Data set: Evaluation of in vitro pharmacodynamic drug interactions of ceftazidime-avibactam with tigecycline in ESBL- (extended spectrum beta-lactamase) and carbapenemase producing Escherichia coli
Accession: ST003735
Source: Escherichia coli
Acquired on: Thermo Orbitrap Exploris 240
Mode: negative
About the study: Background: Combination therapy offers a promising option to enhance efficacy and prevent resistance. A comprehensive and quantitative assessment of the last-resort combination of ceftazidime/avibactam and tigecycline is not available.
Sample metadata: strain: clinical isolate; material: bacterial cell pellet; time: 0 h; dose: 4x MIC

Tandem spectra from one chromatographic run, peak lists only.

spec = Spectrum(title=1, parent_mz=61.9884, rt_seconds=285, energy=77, m_z=np.array([45.9935,61.9885]), rel=np.array([0.08,1.00]))

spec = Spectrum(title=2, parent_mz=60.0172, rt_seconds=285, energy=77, m_z=np.array([60.0173]), rel=np.array([1.00]))

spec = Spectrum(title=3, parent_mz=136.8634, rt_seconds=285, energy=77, m_z=np.array([46.0016,90.0955,91.9483,136.8629]), rel=np.array([0.05,0.06,0.05,1.00]))

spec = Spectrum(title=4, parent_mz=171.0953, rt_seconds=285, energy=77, m_z=np.array([73.0126,132.0353,154.0690,171.0953]), rel=np.array([0.39,0.40,1.00,0.42]))

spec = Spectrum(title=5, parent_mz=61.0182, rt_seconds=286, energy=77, m_z=np.array([61.0182]), rel=np.array([1.00]))

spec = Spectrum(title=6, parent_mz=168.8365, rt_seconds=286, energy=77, m_z=np.array([47.0677,72.0098,152.0624,168.8368]), rel=np.array([0.24,0.42,1.00,0.74]))

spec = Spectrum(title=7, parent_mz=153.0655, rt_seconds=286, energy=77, m_z=np.array([45.0566,60.9615,109.0301,131.0676]), rel=np.array([0.71,0.78,1.00,0.71]))

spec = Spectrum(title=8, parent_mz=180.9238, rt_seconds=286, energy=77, m_z=np.array([79.8203,83.0251,100.4636]), rel=np.array([0.12,1.00,0.12]))

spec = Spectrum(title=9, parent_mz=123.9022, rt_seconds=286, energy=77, m_z=np.array([42.5561,56.1519,75.3538,78.6251,123.9023]), rel=np.array([0.07,0.09,0.09,0.08,1.00]))

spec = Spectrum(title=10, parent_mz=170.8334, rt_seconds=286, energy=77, m_z=np.array([73.0128,126.0568,154.0693,170.8333]), rel=np.array([0.29,0.22,0.47,1.00]))

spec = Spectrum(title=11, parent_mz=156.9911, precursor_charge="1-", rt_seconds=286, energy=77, m_z=np.array([59.0140,70.0920,112.9230]), rel=np.array([1.00,0.07,0.15]))

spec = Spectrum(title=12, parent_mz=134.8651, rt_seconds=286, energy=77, m_z=np.array([49.1734,52.8833,57.4244,66.3181,77.8291,99.9258,115.5684,134.8656]), rel=np.array([0.02,0.01,0.02,0.02,0.02,0.02,0.02,1.00]))

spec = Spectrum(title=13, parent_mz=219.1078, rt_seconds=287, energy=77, m_z=np.array([51.2452,137.1049,149.3618,185.8203]), rel=np.array([0.12,1.00,0.14,0.14]))

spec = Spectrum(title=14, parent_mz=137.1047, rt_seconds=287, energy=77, m_z=np.array([90.0956,137.1047]), rel=np.array([0.01,1.00]))

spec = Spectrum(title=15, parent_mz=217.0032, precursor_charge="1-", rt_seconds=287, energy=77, m_z=np.array([52.0821,59.0139,76.0848,174.9928,217.0029]), rel=np.array([0.04,1.00,0.05,0.25,0.05]))

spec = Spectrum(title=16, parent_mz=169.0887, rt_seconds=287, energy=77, m_z=np.array([72.0096,74.0741,148.8953,152.0623,169.0897]), rel=np.array([0.64,0.25,0.28,1.00,0.76]))

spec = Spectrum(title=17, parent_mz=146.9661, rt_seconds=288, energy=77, m_z=np.array([45.9936,61.9885]), rel=np.array([0.03,1.00]))

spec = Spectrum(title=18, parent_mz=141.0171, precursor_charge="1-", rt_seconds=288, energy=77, m_z=np.array([59.0139]), rel=np.array([1.00]))

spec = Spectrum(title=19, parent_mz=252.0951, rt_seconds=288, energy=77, m_z=np.array([50.0669,72.0093,153.0650,170.0918]), rel=np.array([0.10,0.14,0.61,1.00]))

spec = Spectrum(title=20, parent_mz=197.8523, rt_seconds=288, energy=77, m_z=np.array([61.9885,69.5516]), rel=np.array([1.00,0.14]))

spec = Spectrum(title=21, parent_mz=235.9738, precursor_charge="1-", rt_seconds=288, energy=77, m_z=np.array([59.0139,98.1325,177.0915,192.1162]), rel=np.array([1.00,0.14,0.11,0.13]))

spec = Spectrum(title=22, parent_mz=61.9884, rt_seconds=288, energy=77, m_z=np.array([45.9935,61.9885]), rel=np.array([0.08,1.00]))

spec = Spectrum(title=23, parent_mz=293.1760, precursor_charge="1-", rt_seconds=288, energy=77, m_z=np.array([71.0139,192.1159,220.1470,221.1551,236.1052]), rel=np.array([0.07,0.07,0.57,1.00,0.59]))

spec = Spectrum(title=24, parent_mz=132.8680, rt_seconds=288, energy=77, m_z=np.array([50.4438,51.8485,56.5420,66.0098,69.3009,78.5615,104.0417,105.1842,105.5929,119.7003,132.8680]), rel=np.array([0.02,0.01,0.01,0.02,0.01,0.01,0.02,0.02,0.01,0.01,1.00]))

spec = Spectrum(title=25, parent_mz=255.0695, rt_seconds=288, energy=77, m_z=np.array([52.9460,61.9885]), rel=np.array([0.06,1.00]))

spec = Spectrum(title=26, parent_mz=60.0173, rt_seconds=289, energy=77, m_z=np.array([60.0173]), rel=np.array([1.00]))

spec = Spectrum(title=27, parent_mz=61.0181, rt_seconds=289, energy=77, m_z=np.array([56.0182,61.0182]), rel=np.array([0.01,1.00]))

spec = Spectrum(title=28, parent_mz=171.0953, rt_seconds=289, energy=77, m_z=np.array([73.0128,117.0899,154.0688,171.0958]), rel=np.array([0.30,0.16,1.00,0.44]))

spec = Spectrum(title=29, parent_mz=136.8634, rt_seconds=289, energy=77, m_z=np.array([136.8630,136.8920,137.1048,137.1273,137.1320]), rel=np.array([0.18,0.02,1.00,0.01,0.01]))

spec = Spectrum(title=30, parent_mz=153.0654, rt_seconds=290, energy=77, m_z=np.array([58.0439,109.0296,109.0758,153.0659]), rel=np.array([0.32,0.59,0.85,1.00]))

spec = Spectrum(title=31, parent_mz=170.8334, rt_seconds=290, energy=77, m_z=np.array([44.9826,69.9134,73.9384,154.0690,170.8339]), rel=np.array([0.17,0.21,0.17,1.00,0.69]))

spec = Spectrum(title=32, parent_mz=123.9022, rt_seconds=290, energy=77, m_z=np.array([41.0491,43.2622,44.2381,46.8946,123.9023]), rel=np.array([0.06,0.06,0.06,0.05,1.00]))

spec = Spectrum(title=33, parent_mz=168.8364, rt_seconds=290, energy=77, m_z=np.array([68.0516,72.0094,115.0567,147.9577,152.0622,168.8364]), rel=np.array([0.13,0.45,0.13,0.13,1.00,0.28]))

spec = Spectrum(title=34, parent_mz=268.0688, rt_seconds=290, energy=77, m_z=np.array([151.9018,153.0665,170.0924,226.1570]), rel=np.array([0.20,0.56,1.00,0.40]))

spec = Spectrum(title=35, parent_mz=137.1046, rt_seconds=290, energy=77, m_z=np.array([46.0016,90.0957,137.1047]), rel=np.array([0.01,0.01,1.00]))

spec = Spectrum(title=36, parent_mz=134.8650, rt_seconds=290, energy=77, m_z=np.array([41.9062,56.0332,99.9261,134.8656]), rel=np.array([0.01,0.01,0.03,1.00]))

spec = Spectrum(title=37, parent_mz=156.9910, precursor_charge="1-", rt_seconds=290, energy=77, m_z=np.array([56.2035,59.0139,67.7033,103.8370,107.0474]), rel=np.array([0.08,1.00,0.08,0.09,0.10]))

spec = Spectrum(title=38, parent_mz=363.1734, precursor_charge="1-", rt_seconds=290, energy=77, m_z=np.array([72.0092,94.9260,153.0653,170.0921,230.9772]), rel=np.array([0.09,0.07,0.38,1.00,0.07]))

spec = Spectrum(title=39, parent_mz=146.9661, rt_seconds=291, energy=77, m_z=np.array([45.9935,61.9885]), rel=np.array([0.04,1.00]))

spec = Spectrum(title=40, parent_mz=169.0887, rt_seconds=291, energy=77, m_z=np.array([72.0093,152.0623,169.0893]), rel=np.array([0.33,1.00,0.45]))

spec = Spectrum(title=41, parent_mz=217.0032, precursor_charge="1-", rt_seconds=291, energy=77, m_z=np.array([59.0140,98.9538,174.9934,210.7897,217.0027]), rel=np.array([1.00,0.04,0.27,0.05,0.06]))

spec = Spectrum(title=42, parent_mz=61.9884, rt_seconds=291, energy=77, m_z=np.array([45.9935,61.9885]), rel=np.array([0.08,1.00]))

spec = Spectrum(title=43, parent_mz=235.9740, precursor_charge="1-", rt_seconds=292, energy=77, m_z=np.array([57.9297,59.0139,124.8280,192.1156]), rel=np.array([0.10,1.00,0.12,0.17]))

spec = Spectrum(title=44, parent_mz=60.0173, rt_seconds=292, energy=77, m_z=np.array([60.0173]), rel=np.array([1.00]))

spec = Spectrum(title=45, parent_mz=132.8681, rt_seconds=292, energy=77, m_z=np.array([59.6479,63.2701,66.0098,66.5606,75.1426,84.4462,96.4348,108.3643,132.8681]), rel=np.array([0.01,0.01,0.04,0.01,0.02,0.01,0.01,0.01,1.00]))

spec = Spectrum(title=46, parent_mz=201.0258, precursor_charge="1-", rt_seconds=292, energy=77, m_z=np.array([59.0139,62.1480,73.9094,95.7074,157.0360]), rel=np.array([1.00,0.03,0.03,0.04,0.04]))

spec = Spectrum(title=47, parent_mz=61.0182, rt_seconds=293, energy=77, m_z=np.array([61.0182]), rel=np.array([1.00]))

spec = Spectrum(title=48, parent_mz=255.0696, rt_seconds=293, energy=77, m_z=np.array([54.9142,61.9885,74.0106,118.9794]), rel=np.array([0.04,1.00,0.04,0.04]))

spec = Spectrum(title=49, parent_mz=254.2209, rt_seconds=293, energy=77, m_z=np.array([60.6723,61.9888,95.6551,110.2905,254.2213]), rel=np.array([0.12,0.15,0.12,0.12,1.00]))

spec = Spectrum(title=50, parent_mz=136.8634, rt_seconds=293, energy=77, m_z=np.array([49.9976,90.0960,136.8631]), rel=np.array([0.04,0.07,1.00]))

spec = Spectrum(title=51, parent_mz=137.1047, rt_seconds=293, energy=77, m_z=np.array([90.0956,137.1047]), rel=np.array([0.01,1.00]))

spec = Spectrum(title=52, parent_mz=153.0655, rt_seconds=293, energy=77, m_z=np.array([83.0359,109.0303,109.0754,113.0491,153.0659]), rel=np.array([0.13,0.18,0.67,0.14,1.00]))

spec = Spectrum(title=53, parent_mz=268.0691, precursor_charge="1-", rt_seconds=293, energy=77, m_z=np.array([114.0470,153.0658,170.0916,226.1566]), rel=np.array([0.19,0.59,1.00,0.51]))

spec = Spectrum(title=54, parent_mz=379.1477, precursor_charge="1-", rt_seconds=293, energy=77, m_z=np.array([140.8231,153.0655,170.0920,190.2148]), rel=np.array([0.09,0.47,1.00,0.10]))

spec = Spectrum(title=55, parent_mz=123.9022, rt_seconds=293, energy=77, m_z=np.array([47.4202,55.9332,107.0108,123.9023]), rel=np.array([0.05,0.05,0.06,1.00]))

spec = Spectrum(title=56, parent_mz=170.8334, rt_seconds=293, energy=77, m_z=np.array([42.9743,72.0094,73.0128,97.0752,110.0798,153.0657,154.0689,170.8335]), rel=np.array([0.09,0.17,0.32,0.10,0.11,0.25,1.00,0.29]))

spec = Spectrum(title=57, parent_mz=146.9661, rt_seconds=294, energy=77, m_z=np.array([45.9935,61.9885]), rel=np.array([0.04,1.00]))

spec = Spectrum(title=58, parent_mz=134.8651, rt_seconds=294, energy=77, m_z=np.array([48.6531,57.6551,59.2917,73.3121,84.2765,99.9259,129.2864,134.8657]), rel=np.array([0.01,0.01,0.02,0.01,0.01,0.02,0.01,1.00]))

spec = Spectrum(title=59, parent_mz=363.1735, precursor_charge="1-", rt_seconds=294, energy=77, m_z=np.array([72.0092,131.8224,153.0656,170.0921]), rel=np.array([0.09,0.04,0.47,1.00]))

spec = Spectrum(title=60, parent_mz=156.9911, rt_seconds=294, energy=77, m_z=np.array([44.4511,51.8395,59.0139,63.7875,140.0581,143.7242]), rel=np.array([0.09,0.09,1.00,0.08,0.09,0.09]))

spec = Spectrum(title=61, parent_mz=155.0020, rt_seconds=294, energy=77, m_z=np.array([43.7166,97.1248,105.3692,108.4580,120.3075]), rel=np.array([0.99,1.00,0.89,0.90,0.96]))

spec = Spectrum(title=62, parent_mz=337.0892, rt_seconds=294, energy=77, m_z=np.array([55.4669,61.9885,233.0210,238.5963,249.1085]), rel=np.array([1.00,0.95,0.76,0.80,0.88]))

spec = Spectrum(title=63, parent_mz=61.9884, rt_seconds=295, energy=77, m_z=np.array([45.9935,61.9885]), rel=np.array([0.08,1.00]))

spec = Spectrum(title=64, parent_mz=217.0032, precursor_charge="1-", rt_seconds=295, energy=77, m_z=np.array([59.0139,98.9670,174.9926,217.0031]), rel=np.array([1.00,0.05,0.30,0.07]))

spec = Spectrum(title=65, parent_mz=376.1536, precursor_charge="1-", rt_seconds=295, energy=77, m_z=np.array([113.5474,124.6621,127.8904,131.4125,162.2264,194.4681,223.9414]), rel=np.array([0.85,0.98,1.00,0.83,0.88,0.83,0.98]))

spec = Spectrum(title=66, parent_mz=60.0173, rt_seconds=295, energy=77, m_z=np.array([60.0173]), rel=np.array([1.00]))

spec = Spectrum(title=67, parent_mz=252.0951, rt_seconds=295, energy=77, m_z=np.array([70.0597,72.0093,101.9681,153.0657,170.0920]), rel=np.array([0.05,0.16,0.05,0.51,1.00]))

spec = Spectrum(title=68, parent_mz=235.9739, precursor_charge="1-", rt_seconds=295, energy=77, m_z=np.array([59.0138,121.9790,177.0928,192.1169]), rel=np.array([1.00,0.13,0.16,0.12]))

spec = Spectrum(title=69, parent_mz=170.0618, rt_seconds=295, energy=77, m_z=np.array([72.0092,97.0757,109.0757,153.0656]), rel=np.array([0.41,0.08,0.11,1.00]))

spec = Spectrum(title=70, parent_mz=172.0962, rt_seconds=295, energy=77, m_z=np.array([62.0171,83.9166,87.8809,137.8995,155.0703,172.0973]), rel=np.array([0.38,0.35,0.40,0.36,1.00,0.40]))

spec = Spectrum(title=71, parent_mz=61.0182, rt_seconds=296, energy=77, m_z=np.array([61.0182]), rel=np.array([1.00]))

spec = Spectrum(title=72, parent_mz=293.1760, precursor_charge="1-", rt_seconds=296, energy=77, m_z=np.array([50.0082,71.0139,96.9606,161.8181,192.1164,193.1604,218.0975,220.1470,221.1550,236.1058,240.1517,293.1770]), rel=np.array([0.03,0.07,0.05,0.03,0.07,0.05,0.04,0.55,1.00,0.58,0.03,0.04]))

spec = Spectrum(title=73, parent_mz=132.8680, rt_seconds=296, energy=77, m_z=np.array([45.8701,56.9378,61.4952,66.0099,67.7749,132.8681]), rel=np.array([0.02,0.02,0.01,0.02,0.01,1.00]))

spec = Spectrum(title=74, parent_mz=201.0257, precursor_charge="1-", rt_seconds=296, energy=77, m_z=np.array([51.4713,59.0140,63.7485,72.3906,109.6731,110.4964,157.0374,201.0255]), rel=np.array([0.03,1.00,0.03,0.03,0.04,0.03,0.06,0.03]))

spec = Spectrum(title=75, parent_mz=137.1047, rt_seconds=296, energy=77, m_z=np.array([90.0961,137.1048]), rel=np.array([0.01,1.00]))

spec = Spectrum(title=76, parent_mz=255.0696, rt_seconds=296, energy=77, m_z=np.array([50.9196,61.9885,70.9084,180.8974,238.7329,251.0196]), rel=np.array([0.03,1.00,0.04,0.04,0.04,0.03]))

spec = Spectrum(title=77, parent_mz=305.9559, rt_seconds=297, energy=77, m_z=np.array([72.0093,121.8815,153.0660,170.0925,269.9803]), rel=np.array([1.00,0.32,0.80,0.74,0.61]))

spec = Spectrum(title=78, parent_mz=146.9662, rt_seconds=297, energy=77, m_z=np.array([45.9936,61.9885]), rel=np.array([0.03,1.00]))

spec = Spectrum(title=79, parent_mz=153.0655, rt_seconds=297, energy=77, m_z=np.array([52.0218,109.0297,109.0755,153.0657]), rel=np.array([0.13,0.16,1.00,0.94]))

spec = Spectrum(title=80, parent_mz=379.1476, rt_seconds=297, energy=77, m_z=np.array([72.0092,153.0657,170.0920,314.8954]), rel=np.array([0.14,0.38,1.00,0.07]))

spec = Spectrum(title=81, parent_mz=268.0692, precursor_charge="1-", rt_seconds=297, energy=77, m_z=np.array([153.0658,170.0916,226.1552]), rel=np.array([0.61,1.00,0.17]))

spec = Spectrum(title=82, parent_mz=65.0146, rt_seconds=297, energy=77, m_z=np.array([65.0146]), rel=np.array([1.00]))

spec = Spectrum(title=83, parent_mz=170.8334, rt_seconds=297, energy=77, m_z=np.array([40.9208,72.0093,73.0127,97.0756,109.0756,110.0795,131.9832,153.0657,154.0690,170.8341]), rel=np.array([0.06,0.18,0.31,0.08,0.10,0.07,0.07,0.15,1.00,0.28]))

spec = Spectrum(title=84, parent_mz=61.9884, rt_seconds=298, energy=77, m_z=np.array([45.9935,61.9885]), rel=np.array([0.08,1.00]))

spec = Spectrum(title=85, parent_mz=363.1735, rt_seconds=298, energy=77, m_z=np.array([72.0092,153.0655,170.0920]), rel=np.array([0.13,0.42,1.00]))

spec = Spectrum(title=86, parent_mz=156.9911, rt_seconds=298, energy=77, m_z=np.array([59.0140,60.9575,64.0890,106.9722]), rel=np.array([1.00,0.10,0.11,0.09]))

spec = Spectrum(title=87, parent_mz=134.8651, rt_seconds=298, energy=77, m_z=np.array([56.1144,59.1114,99.9262,134.8657]), rel=np.array([0.01,0.02,0.02,1.00]))

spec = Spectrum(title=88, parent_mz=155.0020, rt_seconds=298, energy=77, m_z=np.array([44.4906,44.9570,67.9617,90.4391]), rel=np.array([0.74,0.74,1.00,0.93]))

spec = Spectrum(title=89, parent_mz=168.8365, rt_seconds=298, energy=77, m_z=np.array([72.0093,78.9660,96.0724,103.8637,108.0725,152.0623,165.9004,168.8370]), rel=np.array([0.45,0.04,0.06,0.05,0.14,1.00,0.05,0.11]))

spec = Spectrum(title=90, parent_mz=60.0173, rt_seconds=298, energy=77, m_z=np.array([60.0173]), rel=np.array([1.00]))

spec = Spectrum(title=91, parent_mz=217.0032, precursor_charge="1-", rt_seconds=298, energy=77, m_z=np.array([59.0139,71.0891,174.9927,187.0912,217.0033]), rel=np.array([1.00,0.04,0.29,0.04,0.09]))
